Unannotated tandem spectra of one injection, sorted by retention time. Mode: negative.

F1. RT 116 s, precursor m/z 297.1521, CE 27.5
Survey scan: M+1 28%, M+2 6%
91.9757:1 157.1165:1 183.0130:2 226.1566:1 280.2176:1 297.1529:100

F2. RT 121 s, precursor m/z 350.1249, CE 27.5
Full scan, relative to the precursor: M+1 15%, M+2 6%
61.9883:5 96.9612:4 265.1482:100 350.1252:2

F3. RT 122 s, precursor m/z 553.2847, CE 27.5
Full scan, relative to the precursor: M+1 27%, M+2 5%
91.9739:16 91.9790:8 265.1482:100 296.0797:6 313.6881:7 548.0641:8

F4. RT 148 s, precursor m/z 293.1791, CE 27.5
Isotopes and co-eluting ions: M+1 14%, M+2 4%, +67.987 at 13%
96.9610:13 293.1794:100

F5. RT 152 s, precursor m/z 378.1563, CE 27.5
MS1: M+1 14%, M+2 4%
61.9884:4 91.9741:3 96.9610:4 249.0921:2 293.1794:100 369.0046:2

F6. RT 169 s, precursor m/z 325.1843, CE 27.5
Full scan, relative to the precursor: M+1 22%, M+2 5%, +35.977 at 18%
55.0424:2 91.9728:2 117.9349:3 325.1843:100

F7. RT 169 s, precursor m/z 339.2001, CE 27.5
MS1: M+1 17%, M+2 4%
53.2462:2 58.4859:2 59.2095:1 59.5448:1 67.8064:2 69.2247:2 74.5020:2 78.5907:2 91.9743:3 110.8313:2 113.1603:2 273.4209:2 290.3651:2 339.2000:100

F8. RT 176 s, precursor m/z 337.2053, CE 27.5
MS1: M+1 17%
54.8910:1 69.0795:1 91.9760:2 96.9609:4 258.7230:1 337.2056:100

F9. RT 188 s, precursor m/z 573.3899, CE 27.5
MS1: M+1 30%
91.9750:3 288.2925:100 513.3694:12

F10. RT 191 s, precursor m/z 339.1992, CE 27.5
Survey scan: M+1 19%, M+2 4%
91.9763:3 145.8218:2 319.8913:2 339.2001:100

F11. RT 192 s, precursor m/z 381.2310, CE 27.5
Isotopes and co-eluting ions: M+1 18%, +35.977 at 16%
91.9750:10 96.9609:4 172.1980:3 213.8233:4 381.2312:100

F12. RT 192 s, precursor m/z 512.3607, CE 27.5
91.9746:5 224.0703:9 242.0781:2 287.2535:4 287.2863:100 512.3608:3

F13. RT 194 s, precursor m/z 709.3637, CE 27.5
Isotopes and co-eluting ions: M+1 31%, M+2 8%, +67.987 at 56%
91.9734:100 112.9873:52 149.8453:32 245.2036:32 342.1153:31 351.8124:31 458.1974:35 461.4380:35 683.1567:36

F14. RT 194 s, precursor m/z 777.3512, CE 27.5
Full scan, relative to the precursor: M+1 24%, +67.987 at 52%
56.9998:20 91.9762:100 112.9867:40 134.0029:20 395.7899:26

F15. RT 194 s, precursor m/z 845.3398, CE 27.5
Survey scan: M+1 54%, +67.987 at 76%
91.9743:100 98.9480:23 112.9872:70 224.1866:23 271.9301:24 279.7863:21 317.9249:24 360.9872:25

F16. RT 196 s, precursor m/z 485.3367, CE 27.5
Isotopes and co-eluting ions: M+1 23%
91.9763:2 196.0387:8 288.2925:100 485.3379:6

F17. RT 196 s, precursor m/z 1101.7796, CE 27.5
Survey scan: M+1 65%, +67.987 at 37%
91.9720:5 91.9777:8 202.8957:3 224.0700:8 287.2869:4 288.2925:98 327.3163:3 513.3695:100 970.3907:4

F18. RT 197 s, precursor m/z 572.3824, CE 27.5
91.9747:4 224.0696:9 287.2536:3 287.2864:100 512.3625:30

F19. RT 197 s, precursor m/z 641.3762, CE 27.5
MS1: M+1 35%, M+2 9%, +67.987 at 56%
70.8776:27 81.0336:21 90.0699:25 91.9751:38 112.9876:100 134.0885:23 246.1553:29 256.0150:25 368.0295:26 378.1036:29

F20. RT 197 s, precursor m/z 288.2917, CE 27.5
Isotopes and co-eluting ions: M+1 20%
58.5730:2 64.7241:2 67.8741:2 69.5971:2 70.7508:2 72.4962:2 80.8851:2 91.9752:4 288.2926:100

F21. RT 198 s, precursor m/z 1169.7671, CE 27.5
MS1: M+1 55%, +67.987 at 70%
91.9749:76 112.9872:100 217.2096:10 288.2926:18 456.2031:13 513.3663:18 947.5082:14

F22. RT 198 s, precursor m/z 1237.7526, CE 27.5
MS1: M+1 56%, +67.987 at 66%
91.9719:25 91.9784:34 112.9871:100 138.8684:10 278.7534:9

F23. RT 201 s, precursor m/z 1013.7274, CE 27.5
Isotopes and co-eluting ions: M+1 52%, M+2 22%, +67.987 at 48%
91.9747:19 196.0394:7 288.2924:100 310.2895:6 455.1227:6 485.3384:35 639.3471:6

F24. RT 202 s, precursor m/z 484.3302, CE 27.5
91.9745:3 196.0382:12 214.0483:2 287.2533:3 287.2863:100 287.3192:2 484.3350:9

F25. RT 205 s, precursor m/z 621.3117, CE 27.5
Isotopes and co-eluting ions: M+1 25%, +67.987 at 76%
83.0714:14 91.9745:58 111.8556:14 247.1463:16 288.2931:100 379.2041:17 422.8883:17 485.3365:61 516.0578:16

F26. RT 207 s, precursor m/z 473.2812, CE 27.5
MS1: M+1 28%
76.0382:4 91.9754:10 181.2149:5 473.2827:100

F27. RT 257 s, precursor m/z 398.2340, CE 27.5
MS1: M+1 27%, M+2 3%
82.9249:2 91.9736:4 118.8586:2 123.8588:2 398.2335:100

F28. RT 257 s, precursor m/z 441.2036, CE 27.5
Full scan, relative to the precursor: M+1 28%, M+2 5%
61.8915:3 91.9726:4 91.9776:6 441.2035:100

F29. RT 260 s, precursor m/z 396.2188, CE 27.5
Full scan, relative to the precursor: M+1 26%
75.0952:2 91.9767:3 320.1361:2 396.2181:100

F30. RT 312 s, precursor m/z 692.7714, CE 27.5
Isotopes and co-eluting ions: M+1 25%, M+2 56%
91.9730:21 91.9790:19 311.9772:10 692.7712:100

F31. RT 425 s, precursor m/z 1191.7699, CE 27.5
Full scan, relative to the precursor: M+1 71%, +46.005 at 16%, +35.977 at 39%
91.9750:100 205.1603:23 221.1557:77 222.1586:19 277.1801:26 389.2351:31 479.2648:16 550.7533:17 607.4013:47 697.4325:18 751.4384:29 915.5988:29 953.0663:18 969.6004:27

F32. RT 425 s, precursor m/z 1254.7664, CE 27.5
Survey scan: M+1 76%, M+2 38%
91.9768:100 107.0353:15 385.1575:17 388.2894:15 420.6846:17 503.9554:16 583.0573:18 789.3925:19 814.7319:19 1145.5406:19

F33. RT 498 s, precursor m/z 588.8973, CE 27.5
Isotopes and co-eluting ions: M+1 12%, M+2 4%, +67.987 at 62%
91.9717:50 91.9766:100 175.0757:49 398.2144:44

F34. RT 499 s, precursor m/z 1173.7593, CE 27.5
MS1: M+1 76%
91.9745:17 140.8491:3 257.1552:18 277.1807:3 516.0833:3 527.4344:3 605.3865:4 689.8920:3 1173.7596:100

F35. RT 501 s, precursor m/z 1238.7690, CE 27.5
90.9224:16 91.9744:100 200.2169:15 305.9410:17 510.5420:17 536.1155:16 623.8290:20 922.0684:20

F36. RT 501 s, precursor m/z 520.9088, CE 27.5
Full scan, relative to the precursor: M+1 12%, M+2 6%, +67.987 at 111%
75.0897:46 78.0886:44 91.9731:100 300.8359:54 393.3983:57

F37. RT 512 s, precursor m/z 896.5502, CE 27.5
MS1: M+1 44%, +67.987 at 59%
91.9740:46 186.9096:9 241.0122:27 241.2178:48 288.2923:30 377.2110:16 539.2631:19 828.5635:100

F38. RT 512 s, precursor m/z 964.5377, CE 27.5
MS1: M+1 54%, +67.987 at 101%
91.9740:72 112.1298:14 152.9959:19 183.1797:16 219.7441:17 233.2586:15 241.0137:23 241.2184:38 288.2932:27 340.8757:16 355.9233:16 387.3278:14 468.0178:17 828.5647:100

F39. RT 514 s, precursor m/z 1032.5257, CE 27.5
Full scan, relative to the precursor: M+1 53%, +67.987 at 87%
91.9741:78 571.1520:18 772.9790:17 828.5642:100 851.4156:17

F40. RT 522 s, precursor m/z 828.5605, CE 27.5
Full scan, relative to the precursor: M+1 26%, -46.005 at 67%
89.8781:20 91.9749:100 241.0137:28 241.2182:35 264.8426:23 288.2934:60 396.6785:28 446.3911:27 472.5414:25 532.4484:25 676.5517:30 828.5657:38

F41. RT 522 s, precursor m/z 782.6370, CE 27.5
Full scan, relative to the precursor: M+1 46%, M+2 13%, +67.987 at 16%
78.9593:11 91.9744:2 168.0443:44 722.6171:100

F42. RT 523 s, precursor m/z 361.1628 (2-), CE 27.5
59.0876:10 66.6927:9 76.4838:9 78.5817:11 91.1469:9 91.9745:47 112.3044:13 161.0777:11 221.1555:72 236.1060:100 293.1747:55 295.3409:12 361.1628:14 518.4680:12

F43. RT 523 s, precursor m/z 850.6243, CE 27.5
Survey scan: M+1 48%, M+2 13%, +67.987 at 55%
91.9767:4 112.9871:100 722.6169:10

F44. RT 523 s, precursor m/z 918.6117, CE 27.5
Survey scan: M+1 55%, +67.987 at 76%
91.9723:3 91.9784:4 112.9872:100 180.9740:3 722.6182:12

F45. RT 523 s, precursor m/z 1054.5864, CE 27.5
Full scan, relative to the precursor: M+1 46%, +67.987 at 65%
80.9258:2 91.9775:11 112.9872:100 180.9739:17 248.9607:11 279.9324:3 433.3223:2

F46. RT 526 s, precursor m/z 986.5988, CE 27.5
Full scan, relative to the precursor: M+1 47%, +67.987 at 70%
91.9730:5 91.9791:5 112.9872:100 180.9741:7 200.1241:2 273.0057:2 301.9670:3 722.6248:3 850.6990:2

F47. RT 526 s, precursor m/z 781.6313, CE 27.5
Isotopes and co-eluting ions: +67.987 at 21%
78.9594:10 79.9767:4 91.9760:22 106.8870:4 168.0441:47 361.7116:5 528.4285:4 628.6018:4 633.3639:5 721.6100:100

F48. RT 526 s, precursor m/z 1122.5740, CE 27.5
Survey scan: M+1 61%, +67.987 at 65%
91.9752:42 112.9871:100 180.9739:23 198.0294:5 248.9619:25 535.7515:5 634.0759:5

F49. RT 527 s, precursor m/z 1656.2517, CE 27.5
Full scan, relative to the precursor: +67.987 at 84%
127.9293:34 192.2291:43 200.8164:58 220.3379:50 570.4467:58 674.7989:61 715.1270:61 722.6086:100 723.6259:98

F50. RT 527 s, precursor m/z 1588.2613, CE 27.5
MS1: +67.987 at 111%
112.9869:73 120.2258:21 158.5607:21 160.8922:21 168.8338:22 225.6478:26 403.0354:29 448.7150:39 474.5653:32 722.6174:100 1054.9926:39 1095.1349:36 1278.5214:40

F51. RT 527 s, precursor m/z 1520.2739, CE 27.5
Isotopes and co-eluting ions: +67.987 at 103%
168.0444:13 186.8326:6 207.9216:6 281.8926:7 296.3115:7 334.8804:7 361.2809:7 445.6077:8 685.4418:8 722.6179:100

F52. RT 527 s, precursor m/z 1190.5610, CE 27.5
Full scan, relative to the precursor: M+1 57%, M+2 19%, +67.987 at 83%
84.0118:9 91.9742:73 112.9871:100 180.9745:16 248.9608:32

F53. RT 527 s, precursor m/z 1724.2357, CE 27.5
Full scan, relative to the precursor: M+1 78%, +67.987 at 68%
185.9036:61 394.9142:75 754.6606:83 865.4402:94 1056.8688:100 1233.3588:96

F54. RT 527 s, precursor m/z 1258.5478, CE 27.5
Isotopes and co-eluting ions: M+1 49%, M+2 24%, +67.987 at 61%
91.9751:83 112.9870:100 148.8410:14 180.9743:30 248.8156:13 248.9610:40 255.1819:14 302.0385:14 409.1851:14 440.8639:14 827.5339:14 925.0949:14 930.5464:13 1085.8793:14

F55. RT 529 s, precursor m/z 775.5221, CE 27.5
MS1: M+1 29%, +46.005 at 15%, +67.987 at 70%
56.0541:31 73.8895:29 91.9734:100 91.9786:51 114.9249:31 152.9973:50 227.2132:34 241.2188:78 553.3580:32

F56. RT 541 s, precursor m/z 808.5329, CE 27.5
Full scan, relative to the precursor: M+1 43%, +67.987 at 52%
91.9755:5 152.9971:8 171.0076:2 241.2177:33 288.2926:100 377.2099:4 451.2478:3 469.2576:3 740.5450:21

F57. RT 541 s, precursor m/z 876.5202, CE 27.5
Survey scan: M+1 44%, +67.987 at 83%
73.8769:2 91.9717:6 91.9779:9 152.9971:11 241.2176:39 287.2854:3 288.2927:100 352.9727:3 451.2497:3 461.2113:3 469.2584:5 740.5460:53

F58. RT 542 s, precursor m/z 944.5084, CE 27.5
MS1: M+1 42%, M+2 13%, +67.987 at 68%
75.0914:3 89.9342:4 91.9752:15 112.9873:9 152.9973:6 241.2175:37 288.2923:100 377.2090:5 740.5472:81

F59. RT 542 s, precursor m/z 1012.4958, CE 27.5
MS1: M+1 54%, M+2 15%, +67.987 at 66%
83.0314:5 91.9739:27 112.9870:23 145.0375:6 241.2180:21 242.9648:9 254.9262:6 288.2926:67 310.9523:11 660.7089:7 686.4590:6 740.5471:100

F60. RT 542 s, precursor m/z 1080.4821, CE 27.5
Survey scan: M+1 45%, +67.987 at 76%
91.9749:38 112.9872:23 241.2173:14 288.2925:51 310.9534:12 384.3441:6 556.0355:6 740.5477:100

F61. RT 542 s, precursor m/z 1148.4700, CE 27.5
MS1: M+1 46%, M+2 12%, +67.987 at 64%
91.9722:25 91.9786:35 112.9870:33 134.9451:10 203.0031:9 241.2175:11 288.2928:41 300.3448:10 310.9533:30 388.0328:12 405.7728:10 431.6689:12 740.5442:100

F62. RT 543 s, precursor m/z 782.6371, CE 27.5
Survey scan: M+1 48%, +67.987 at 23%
78.9594:14 91.9729:13 91.9791:4 118.0150:3 168.0442:41 356.2434:3 380.0949:3 436.7163:3 722.6172:100

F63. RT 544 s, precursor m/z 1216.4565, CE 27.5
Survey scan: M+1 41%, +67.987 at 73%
91.9738:17 112.9871:38 125.0166:13 141.8319:13 166.0419:13 232.2904:16 252.9295:15 288.2927:30 310.9516:16 349.3842:14 427.9204:15 740.5442:100 779.0923:18 784.5589:16

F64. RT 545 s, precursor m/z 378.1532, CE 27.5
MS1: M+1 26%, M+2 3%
61.9883:100 91.9741:7 101.9824:10 155.9930:11 220.1476:22 221.1553:83 236.1056:96 239.1863:5 275.1655:20 293.1767:25 305.1251:17 306.1329:8 360.1445:11 378.1535:53

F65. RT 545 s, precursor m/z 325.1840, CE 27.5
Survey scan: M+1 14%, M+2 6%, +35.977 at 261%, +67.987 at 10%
91.9743:2 154.9404:2 228.0258:2 243.8597:2 325.1844:100

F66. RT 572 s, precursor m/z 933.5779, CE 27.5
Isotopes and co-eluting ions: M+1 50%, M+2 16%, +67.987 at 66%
91.9734:8 91.9798:3 112.9871:100

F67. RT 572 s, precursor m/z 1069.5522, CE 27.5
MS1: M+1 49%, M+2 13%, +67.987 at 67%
91.9722:4 112.9871:100 180.9734:15 241.8520:3 248.9601:9 314.6866:3 354.3229:3 554.2100:3

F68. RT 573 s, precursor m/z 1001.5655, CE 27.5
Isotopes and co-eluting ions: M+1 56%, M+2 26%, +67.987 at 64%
74.8983:2 91.9714:4 91.9776:12 112.9869:100 180.9743:8

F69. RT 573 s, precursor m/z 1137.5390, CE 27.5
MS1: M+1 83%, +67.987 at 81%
91.9753:44 112.9871:100 153.0018:9 1075.7999:12

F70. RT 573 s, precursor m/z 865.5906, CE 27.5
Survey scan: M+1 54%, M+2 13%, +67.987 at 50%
91.9766:5 112.9871:100 288.2918:3

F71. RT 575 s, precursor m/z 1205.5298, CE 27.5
91.9734:100 112.9872:49 454.4329:32 469.8358:29 924.8055:35

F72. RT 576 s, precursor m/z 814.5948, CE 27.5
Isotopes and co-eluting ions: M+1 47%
61.9882:100 91.9761:33 312.7026:8 449.9910:6

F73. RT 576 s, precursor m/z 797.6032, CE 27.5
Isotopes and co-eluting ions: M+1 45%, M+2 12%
168.0441:2 241.2177:37 288.2926:100 466.2948:4 737.5826:6

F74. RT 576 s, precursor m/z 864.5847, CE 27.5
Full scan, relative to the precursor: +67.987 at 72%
91.9762:52 112.9870:100 142.1402:11 151.0621:11 235.8353:12 501.0075:13 615.3578:14 711.9976:12 851.3588:16

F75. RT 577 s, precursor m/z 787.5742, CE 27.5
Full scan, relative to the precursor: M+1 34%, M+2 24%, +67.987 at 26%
91.9747:16 151.0753:4 223.2632:4 241.2179:29 285.3394:5 288.2925:100 288.3246:6 288.9018:4 411.1714:5 432.9259:5 552.4182:5 737.5900:8

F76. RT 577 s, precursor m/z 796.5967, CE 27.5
168.0441:3 241.2177:34 287.2863:100 466.2934:4 736.5746:7

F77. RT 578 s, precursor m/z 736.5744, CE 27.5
71.0185:2 91.9768:9 153.0303:3 155.8526:3 158.8416:2 168.0441:5 241.2175:33 287.2862:100 315.8335:3 480.1962:2

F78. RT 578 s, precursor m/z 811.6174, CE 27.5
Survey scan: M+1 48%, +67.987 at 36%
59.0137:7 62.9166:2 91.9760:12 168.0438:3 208.0098:2 241.2178:36 288.2677:2 288.2924:100 339.7507:2 426.1470:2 466.2944:4

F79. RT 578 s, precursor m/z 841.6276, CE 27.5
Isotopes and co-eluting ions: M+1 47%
89.0252:100 91.9753:77 148.1914:16 257.1837:18 582.8307:18 788.9561:21 827.4515:19

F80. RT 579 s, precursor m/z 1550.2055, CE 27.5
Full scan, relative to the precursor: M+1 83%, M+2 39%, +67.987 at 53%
241.2177:29 287.2858:5 288.2925:100 466.2948:6 737.5844:38

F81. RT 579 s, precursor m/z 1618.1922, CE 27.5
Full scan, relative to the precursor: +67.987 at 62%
112.9871:100 161.6078:4 210.2486:5 218.5820:5 223.8610:5 241.2176:17 288.2929:53 358.1023:6 388.6293:6 482.8208:6 523.0818:6 624.3612:6 737.5850:17 1212.3213:6

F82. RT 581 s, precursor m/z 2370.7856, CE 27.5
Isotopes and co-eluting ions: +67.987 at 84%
241.2177:25 288.2924:100 399.2653:28 479.6261:24 725.4926:31 737.5919:71 998.4400:38 1044.4376:37 1054.8273:36 1221.9369:33 1222.7374:37 1511.7697:38 1776.4031:36

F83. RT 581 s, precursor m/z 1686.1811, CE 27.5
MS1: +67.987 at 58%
159.5725:41 168.8670:39 180.9747:45 231.3351:50 273.8500:53 288.2924:100 299.5406:45 737.5827:97 794.2078:67 926.0947:68 1068.7462:68

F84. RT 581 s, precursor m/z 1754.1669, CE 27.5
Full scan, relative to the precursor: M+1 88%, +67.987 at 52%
156.1437:66 180.9738:100 293.1938:82 524.1793:100 610.9111:97

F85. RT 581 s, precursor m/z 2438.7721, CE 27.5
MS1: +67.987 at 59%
222.1726:42 223.6767:49 241.2174:56 288.2921:100 304.2021:46 307.1003:45 379.8930:56 406.4378:63 985.0280:63 1697.3221:80

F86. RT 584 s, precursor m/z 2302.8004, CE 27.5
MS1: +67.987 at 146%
218.4405:9 241.2183:36 277.2557:8 288.2926:100 289.2968:13 386.3536:10 661.9031:10 737.5858:57 738.5933:11 1233.5698:13 1835.4346:12 2147.0740:13 2195.4055:12 2216.0684:14

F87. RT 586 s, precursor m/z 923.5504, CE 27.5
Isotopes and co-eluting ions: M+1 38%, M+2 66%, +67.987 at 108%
91.9748:98 102.9581:100 122.1116:21 209.9998:26 441.7402:22 449.1466:27

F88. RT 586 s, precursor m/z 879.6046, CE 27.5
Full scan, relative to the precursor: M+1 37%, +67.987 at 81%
91.9752:100 114.8388:10 127.0025:28 141.1642:10 154.0774:11 206.1078:11 551.6318:11

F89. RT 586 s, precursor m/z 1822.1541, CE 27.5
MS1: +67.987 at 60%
129.1596:37 140.3562:32 180.5224:37 180.9744:83 209.8747:48 245.7331:50 248.9608:100 278.5336:48 331.4888:46 472.1026:76

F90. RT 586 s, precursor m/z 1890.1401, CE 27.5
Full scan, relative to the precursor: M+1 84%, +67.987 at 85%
170.0438:45 180.9740:78 245.6954:43 248.9597:100 261.3650:45 280.0742:42 306.4189:50 335.6268:52 398.5615:48 927.7939:73

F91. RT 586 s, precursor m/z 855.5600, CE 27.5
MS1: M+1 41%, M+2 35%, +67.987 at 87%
63.8915:18 91.9778:68 102.9582:100 139.8803:20 227.0733:25 244.7376:19 390.7007:23 608.4302:25

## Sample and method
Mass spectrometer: Thermo Q Exactive Orbitrap
Run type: blank
Study: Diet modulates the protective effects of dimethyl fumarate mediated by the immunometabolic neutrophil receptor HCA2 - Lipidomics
